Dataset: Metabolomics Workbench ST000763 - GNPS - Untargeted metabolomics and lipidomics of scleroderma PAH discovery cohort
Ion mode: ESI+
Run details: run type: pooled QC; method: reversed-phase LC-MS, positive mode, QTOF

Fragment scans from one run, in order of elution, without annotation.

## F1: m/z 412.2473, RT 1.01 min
(55.056 28), (83.087 65), (88.113 34), (100.113 868), (133.067 43), (199.110 22), (245.121 40), (325.291 29), (352.180 28), (359.296 75), (377.252 36), (377.302 66), (395.183 33), (395.282 26), (395.312 40), (412.249 999)

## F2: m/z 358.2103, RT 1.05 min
(58.069 139), (59.065 78), (91.054 55), (98.975 32), (119.089 30), (152.069 45), (165.077 33), (173.131 59), (191.144 71), (205.086 37), (228.093 45), (256.964 453), (285.121 43), (313.142 132), (323.267 42), (341.096 999), (341.182 43), (341.276 39)

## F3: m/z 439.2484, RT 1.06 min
(100.110 57), (111.044 69), (119.086 999), (129.070 41), (133.063 136), (173.122 47), (214.955 49), (240.153 42), (256.962 39), (261.111 467), (263.131 47), (305.128 47), (305.173 55), (305.190 47), (385.327 44), (421.351 83), (422.352 55), (439.245 672)

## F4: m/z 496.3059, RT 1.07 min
(55.057 9), (83.087 31), (100.113 410), (119.086 62), (129.053 8), (135.080 12), (184.074 15), (185.076 9), (263.128 371), (397.203 419), (478.316 9), (479.364 12), (496.308 999)

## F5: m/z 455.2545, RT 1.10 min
(59.063 414), (100.117 10), (239.153 8), (391.354 9), (395.221 13), (419.355 12), (438.335 15), (455.254 999)

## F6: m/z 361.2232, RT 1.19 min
(59.066 95), (105.031 141), (129.019 638), (139.001 122), (163.077 429), (164.082 165), (185.080 663), (240.988 802), (257.006 89), (259.153 374), (278.155 92), (301.046 192), (301.143 580), (320.159 99), (343.271 102), (344.162 230), (344.210 102), (361.228 999)

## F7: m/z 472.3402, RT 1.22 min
(119.085 371), (133.066 43), (135.079 33), (263.131 73), (279.122 69), (367.370 35), (377.341 63), (391.357 106), (395.355 171), (397.198 56), (399.256 26), (401.333 53), (401.351 28), (419.350 184), (427.216 93), (437.358 75), (455.245 999), (455.375 256)

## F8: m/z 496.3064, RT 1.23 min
(83.087 32), (100.113 444), (119.086 35), (184.074 26), (263.129 50), (397.201 190), (461.373 10), (478.320 22), (479.380 13), (496.309 999)

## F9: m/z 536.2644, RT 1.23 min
(223.173 79), (277.220 88), (279.118 114), (281.054 112), (340.248 216), (387.297 276), (393.092 349), (405.296 175), (449.139 335), (449.177 177), (465.386 126), (478.185 83), (478.202 314), (483.384 75), (501.394 612), (519.230 999), (519.406 291), (536.267 517)

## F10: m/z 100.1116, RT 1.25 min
(53.043 36), (55.059 999), (83.089 804), (100.116 700)

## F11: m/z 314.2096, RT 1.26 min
(91.056 42), (117.072 29), (119.086 999), (150.029 27), (235.150 21), (249.163 97), (261.164 66), (279.174 181), (279.233 31), (297.242 38)

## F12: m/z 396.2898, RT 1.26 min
(55.057 28), (83.086 102), (100.113 891), (379.245 26), (379.305 154), (396.289 999)

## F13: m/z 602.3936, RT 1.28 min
(104.109 28), (184.073 113), (526.328 62), (544.340 999), (602.393 131)

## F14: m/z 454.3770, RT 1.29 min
(89.060 66), (100.114 212), (119.088 22), (133.085 121), (149.026 33), (177.110 63), (184.078 23), (221.119 96), (239.149 31), (283.175 556), (383.331 46), (418.340 27), (418.375 69), (419.315 27), (437.233 49), (437.345 393), (437.366 28), (454.374 999)

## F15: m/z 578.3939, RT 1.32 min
(104.108 24), (184.073 125), (502.328 74), (520.340 999), (578.393 145)

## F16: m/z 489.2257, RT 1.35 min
(59.064 305), (105.073 15), (119.087 35), (120.090 10), (133.065 41), (134.067 20), (135.078 10), (249.111 34), (250.120 29), (310.168 17), (392.343 10), (392.356 13), (416.209 23), (426.233 16), (431.171 13), (447.175 17), (472.277 44), (489.229 999)

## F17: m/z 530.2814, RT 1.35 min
(83.087 13), (88.115 14), (100.113 200), (103.041 18), (119.087 8), (157.050 7), (203.180 11), (269.226 8), (281.245 15), (317.268 8), (330.282 10), (389.270 258), (431.173 43), (471.250 19), (479.187 26), (513.412 13), (520.343 10), (530.284 999)

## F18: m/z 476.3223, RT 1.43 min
(74.098 456), (279.108 26), (375.111 55), (403.234 32), (431.175 999), (441.337 33), (459.265 30), (476.321 778)

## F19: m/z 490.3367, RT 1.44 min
(59.064 26), (88.077 268), (88.114 999), (403.235 22), (431.168 21)

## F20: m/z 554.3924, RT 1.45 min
(184.074 364), (478.330 39), (496.340 999), (519.409 39), (537.401 24), (554.399 113)

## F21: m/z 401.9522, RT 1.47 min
(85.029 999), (88.112 254), (133.069 625)

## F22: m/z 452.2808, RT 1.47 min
(55.060 29), (83.087 50), (100.114 939), (157.108 31), (239.154 82), (279.226 63), (302.224 44), (348.175 31), (353.313 102), (357.307 32), (389.338 91), (399.324 142), (417.241 34), (417.337 130), (434.387 52), (435.203 96), (435.337 90), (452.278 999)

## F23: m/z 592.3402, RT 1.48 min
(100.114 12), (104.106 12), (119.086 64), (133.064 23), (146.983 15), (279.124 31), (387.300 10), (409.273 9), (413.196 27), (413.318 12), (532.113 16), (532.340 14), (533.217 9), (533.264 171), (534.309 8), (547.271 141), (557.448 22), (592.334 999)

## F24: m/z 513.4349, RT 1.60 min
(89.059 199), (90.064 34), (133.085 320), (134.090 90), (177.112 150), (178.116 50), (221.137 29), (222.144 33), (239.150 30), (240.154 23), (283.175 45), (284.180 28), (327.201 878), (328.205 999), (460.385 20), (478.394 29), (496.395 455)

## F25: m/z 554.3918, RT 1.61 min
(104.108 29), (184.073 137), (478.330 83), (496.340 999), (554.394 129)

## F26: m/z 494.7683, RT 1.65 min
(88.113 574), (124.998 123), (165.030 144), (183.036 134), (184.073 567), (192.952 87), (229.003 550), (230.011 95), (431.172 98), (431.189 119), (435.158 294), (435.180 627), (436.195 98), (473.276 136), (477.218 999), (477.305 171), (477.405 137), (478.324 206)

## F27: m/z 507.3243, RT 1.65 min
(100.113 54), (104.108 142), (184.074 206), (313.275 71), (415.207 23), (427.344 48), (459.250 405), (462.197 52), (462.277 103), (478.329 200), (496.339 981), (498.332 27), (507.324 999)

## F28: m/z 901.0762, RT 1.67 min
(104.108 114), (425.212 26), (459.233 28), (459.250 101), (496.329 57), (518.321 646), (773.945 89), (773.982 125), (839.937 74), (840.528 56), (841.289 19), (901.089 999)

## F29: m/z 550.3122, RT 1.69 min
(59.063 52), (100.113 69), (119.086 364), (133.065 83), (135.081 45), (184.072 339), (229.002 22), (235.147 51), (237.163 213), (279.122 70), (283.175 22), (297.134 56), (309.133 114), (413.197 80), (435.169 40), (491.234 24), (507.250 36), (533.289 999)

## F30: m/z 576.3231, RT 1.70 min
(100.113 118), (165.030 46), (183.041 120), (229.002 346), (379.107 118), (417.158 22), (435.169 966), (477.216 999), (518.323 30), (559.298 35), (576.321 991)

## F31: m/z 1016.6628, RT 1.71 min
(104.107 19), (459.246 15), (485.263 24), (496.343 33), (518.319 112), (519.317 40), (520.327 24), (521.336 10), (522.350 41), (532.331 14), (544.338 194), (545.334 21), (546.358 18), (568.343 9), (616.169 9), (980.608 24), (980.631 9), (1016.664 999)

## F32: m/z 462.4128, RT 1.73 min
(83.087 12), (100.113 226), (195.119 10), (281.172 22), (282.181 71), (333.060 17), (341.018 18), (342.199 9), (343.199 44), (363.309 13), (389.119 17), (389.133 27), (402.146 15), (427.312 24), (434.152 34), (434.170 14), (445.188 99), (462.417 999)

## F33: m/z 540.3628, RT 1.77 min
(100.114 22), (184.073 93), (327.198 35), (359.308 19), (435.171 20), (436.179 19), (457.151 70), (459.400 24), (469.402 68), (487.412 65), (495.409 37), (499.200 249), (499.281 22), (504.410 19), (505.427 148), (522.363 22), (523.426 60), (540.368 999)

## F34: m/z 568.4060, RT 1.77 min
(100.113 34), (184.073 315), (492.347 35), (509.268 63), (510.355 999), (523.375 29), (568.404 160)

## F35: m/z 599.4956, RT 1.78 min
(59.063 47), (319.196 999), (599.493 376)

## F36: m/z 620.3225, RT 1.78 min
(100.113 8), (104.107 28), (162.949 9), (184.073 85), (213.051 20), (259.012 49), (321.208 11), (409.115 22), (441.215 10), (445.204 34), (457.201 40), (465.181 189), (501.232 28), (504.278 58), (521.247 52), (560.304 93), (560.406 7), (620.325 999)

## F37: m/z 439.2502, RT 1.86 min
(135.081 34), (207.102 27), (263.129 32), (319.195 999), (320.202 25), (379.218 135), (439.250 341)

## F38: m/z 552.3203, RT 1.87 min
(88.077 45), (88.114 210), (119.085 20), (220.127 24), (235.147 146), (237.165 74), (319.201 27), (331.145 116), (465.224 90), (492.164 159), (509.257 27), (509.283 22), (517.429 22), (535.278 22), (535.304 32), (535.401 21), (535.439 22), (552.318 999)

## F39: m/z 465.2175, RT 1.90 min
(113.000 93), (119.086 87), (131.084 72), (195.039 78), (213.051 353), (220.125 363), (223.154 130), (235.148 999), (237.161 269), (259.013 510), (281.113 95), (299.116 90), (313.136 97), (331.145 677), (409.118 169), (412.323 92), (433.158 72), (465.220 210)

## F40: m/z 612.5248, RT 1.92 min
(100.113 35), (147.116 28), (165.128 47), (295.236 24), (405.368 26), (417.345 22), (511.353 72), (512.346 33), (513.370 24), (523.446 35), (541.473 38), (559.470 201), (575.626 33), (576.472 28), (577.481 999), (595.263 57), (595.485 205)

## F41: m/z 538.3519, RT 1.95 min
(100.113 92), (251.197 68), (259.015 125), (327.208 63), (331.131 50), (436.180 94), (437.175 107), (439.251 164), (465.183 159), (467.390 189), (478.186 178), (480.345 999), (485.407 118), (493.243 75), (503.409 379), (521.416 333), (532.322 64), (538.354 300)

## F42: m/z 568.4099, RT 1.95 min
(104.108 29), (184.073 115), (492.345 66), (510.356 999), (568.409 145)

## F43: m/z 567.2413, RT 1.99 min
(59.064 147), (377.350 25), (435.321 24), (447.279 114), (465.181 39), (466.182 71), (507.296 40), (507.340 23), (509.366 18), (509.388 25), (522.264 12), (526.237 52), (532.357 12), (532.445 39), (549.429 12), (549.463 15), (550.232 15), (567.238 999)

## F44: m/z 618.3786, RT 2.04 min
(88.077 224), (88.114 999), (119.086 264), (133.065 67), (235.149 23), (263.128 108), (307.119 47), (397.202 144), (411.181 73), (531.276 911), (616.401 27)

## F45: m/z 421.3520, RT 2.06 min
(89.061 229), (129.019 190), (133.087 287), (143.151 100), (207.079 96), (213.079 98), (239.151 999), (240.985 78), (257.001 316), (260.158 121), (300.997 116), (314.004 89), (326.049 91), (338.178 354), (356.094 95), (403.267 101), (403.335 336), (404.256 101)

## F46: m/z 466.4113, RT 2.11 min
(133.087 33), (223.167 11), (239.149 183), (279.235 22), (333.283 10), (346.220 19), (389.337 39), (395.268 12), (395.329 27), (403.357 76), (406.191 17), (413.340 114), (421.349 47), (431.352 177), (448.314 12), (449.149 11), (449.365 148), (466.412 999)

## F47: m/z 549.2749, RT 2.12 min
(119.087 440), (120.090 181), (133.066 109), (134.069 40), (236.152 26), (263.129 119), (264.132 105), (307.119 43), (308.122 42), (377.093 60), (397.202 60), (398.206 162), (411.181 36), (412.185 91), (433.155 29), (489.218 85), (531.275 49), (532.277 999)

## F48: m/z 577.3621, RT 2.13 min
(88.114 44), (119.087 339), (120.089 115), (133.065 77), (134.069 25), (263.127 113), (264.132 80), (307.119 26), (397.202 60), (398.203 130), (411.179 25), (412.185 64), (531.274 84), (532.278 999)

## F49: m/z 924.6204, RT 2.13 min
(195.123 297), (377.325 641), (394.353 999), (531.274 43), (548.297 22), (553.251 27), (864.598 26), (924.612 235)

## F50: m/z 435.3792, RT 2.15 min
(59.063 168), (117.010 25), (147.118 14), (183.041 49), (224.051 15), (229.003 76), (245.995 19), (322.037 23), (323.029 41), (334.177 33), (337.186 15), (352.194 32), (377.196 54), (379.101 49), (381.313 23), (399.325 28), (417.331 49), (435.383 999)

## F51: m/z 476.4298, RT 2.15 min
(83.088 18), (100.113 222), (195.123 22), (295.195 414), (295.224 29), (296.198 677), (314.208 17), (355.215 80), (355.250 19), (356.221 254), (356.257 57), (377.324 22), (415.229 14), (416.277 66), (476.430 999)

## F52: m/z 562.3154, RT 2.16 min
(74.098 201), (86.098 75), (162.956 84), (433.137 129), (433.171 86), (441.205 72), (450.192 146), (451.155 154), (451.172 66), (452.172 147), (502.280 288), (503.253 999), (527.403 79), (527.427 92), (531.280 193), (531.298 202), (544.442 64), (560.568 65)

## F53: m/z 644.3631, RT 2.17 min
(119.087 80), (177.115 47), (341.308 40), (459.275 91), (461.327 76), (531.267 160), (546.349 63), (546.372 47), (584.271 160), (584.313 56), (584.375 37), (584.417 44), (585.294 44), (585.320 81), (603.232 170), (608.269 68), (608.359 38), (644.371 999)

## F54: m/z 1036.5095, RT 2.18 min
(119.086 39), (263.136 25), (307.126 22), (397.199 105), (411.187 59), (489.224 34), (505.394 23), (506.362 23), (531.272 999), (546.361 36), (548.303 329), (1036.520 382)

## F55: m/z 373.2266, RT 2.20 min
(59.065 58), (148.118 32), (246.230 77), (253.119 42), (264.247 29), (271.928 59), (284.262 90), (294.260 46), (295.194 999), (295.229 46), (296.922 46), (313.134 31), (313.267 31), (314.923 63), (355.214 265), (355.234 84), (356.115 184), (356.189 67)

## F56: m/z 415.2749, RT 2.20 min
(295.194 999), (313.204 20), (355.214 181), (355.251 43)

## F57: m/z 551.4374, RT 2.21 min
(119.085 64), (120.088 44), (295.195 999), (534.286 355), (551.436 868)

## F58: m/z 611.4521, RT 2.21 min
(280.235 23), (295.194 929), (355.215 51), (404.368 24), (491.129 21), (524.368 30), (551.309 27), (551.434 999), (553.256 48), (558.459 49), (576.473 148), (594.481 102)

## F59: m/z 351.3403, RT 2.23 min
(89.062 264), (90.066 63), (133.087 75), (134.090 36), (151.097 999), (152.100 409), (268.139 37), (308.156 35), (309.198 42), (310.171 224), (333.285 24), (334.306 534)

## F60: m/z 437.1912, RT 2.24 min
(256.961 26), (295.196 188), (303.123 17), (336.212 47), (355.216 28), (355.270 17), (355.299 15), (377.198 624), (437.197 999)

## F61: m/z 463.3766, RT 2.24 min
(59.059 15), (59.067 19), (111.017 16), (143.149 24), (147.072 24), (281.060 100), (296.000 34), (342.017 45), (343.130 46), (362.260 19), (365.275 19), (403.364 40), (417.372 46), (422.168 51), (445.317 52), (445.377 52), (446.140 52), (463.375 999)

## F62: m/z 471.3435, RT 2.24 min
(100.111 13), (101.115 13), (154.981 12), (264.095 8), (295.203 14), (308.156 15), (310.170 325), (351.198 103), (370.187 44), (370.203 35), (370.235 12), (388.200 13), (411.226 44), (411.258 24), (411.276 16), (430.254 13), (453.185 36), (471.346 999)

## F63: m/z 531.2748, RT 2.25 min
(119.086 513), (133.065 113), (135.081 12), (187.110 12), (235.145 22), (237.166 16), (243.104 21), (263.126 70), (279.117 13), (307.119 33), (380.201 16), (397.202 81), (411.182 67), (531.274 999)

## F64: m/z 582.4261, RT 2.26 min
(184.074 169), (240.229 26), (506.358 55), (524.374 999), (547.450 32)

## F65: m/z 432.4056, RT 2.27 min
(55.057 11), (83.087 35), (100.114 407), (107.086 10), (119.087 139), (129.055 8), (135.080 57), (281.138 26), (295.121 10), (391.165 11), (397.202 8), (415.213 330), (432.404 999)

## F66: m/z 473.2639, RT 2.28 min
(59.063 168), (100.112 10), (211.057 11), (211.077 15), (217.067 15), (295.197 106), (353.131 16), (353.150 89), (353.197 24), (355.216 10), (377.205 10), (390.208 5), (390.254 20), (413.240 21), (413.264 28), (473.267 999)

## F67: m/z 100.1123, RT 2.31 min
(53.042 43), (55.058 999), (83.088 691), (100.115 626)

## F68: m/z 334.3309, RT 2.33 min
(85.103 194), (100.113 210), (105.070 161), (133.066 688), (140.111 124), (167.147 102), (199.135 148), (227.201 317), (251.225 83), (281.086 176), (281.247 792), (299.259 999), (317.195 94), (317.258 421), (317.280 281)

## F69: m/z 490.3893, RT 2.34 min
(83.086 36), (88.114 28), (100.111 470), (321.027 54), (322.022 18), (336.336 55), (377.095 78), (378.097 58), (407.226 81), (434.154 135), (434.176 62), (455.271 64), (455.337 64), (455.368 64), (472.423 65), (473.378 65), (490.386 999)

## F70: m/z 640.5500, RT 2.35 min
(100.111 21), (279.233 80), (297.247 34), (315.255 38), (391.356 41), (405.372 18), (435.345 28), (524.367 26), (525.372 32), (559.469 81), (567.241 21), (577.482 210), (595.491 43), (605.276 16), (605.461 19), (623.286 70), (623.318 14), (640.549 999)

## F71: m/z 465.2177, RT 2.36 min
(119.087 53), (131.085 47), (145.104 42), (197.070 64), (220.125 382), (222.143 60), (223.149 187), (225.068 64), (234.144 48), (235.149 996), (237.164 196), (251.145 65), (281.112 109), (313.137 68), (331.147 999), (361.204 106), (405.225 52), (465.220 259)

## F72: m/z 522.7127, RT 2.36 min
(86.097 176), (104.104 179), (104.116 89), (107.087 91), (124.998 65), (184.074 999), (203.177 166), (245.231 183), (365.317 56), (486.409 258), (487.414 64), (500.811 131), (501.293 392), (504.368 459), (504.414 656), (505.418 919)

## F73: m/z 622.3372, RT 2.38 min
(100.113 7), (104.108 33), (162.945 12), (184.072 52), (296.055 6), (323.226 6), (443.224 6), (447.218 23), (459.218 42), (503.250 23), (506.297 60), (524.364 10), (562.199 6), (562.319 87), (563.261 7), (563.302 7), (620.354 9), (622.340 999)

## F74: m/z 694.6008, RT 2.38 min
(83.088 9), (100.112 145), (184.070 8), (279.233 16), (524.360 8), (524.375 7), (577.490 17), (577.671 8), (579.537 300), (595.495 12), (633.456 7), (634.443 146), (636.421 9), (677.487 14), (692.355 6), (694.599 999)
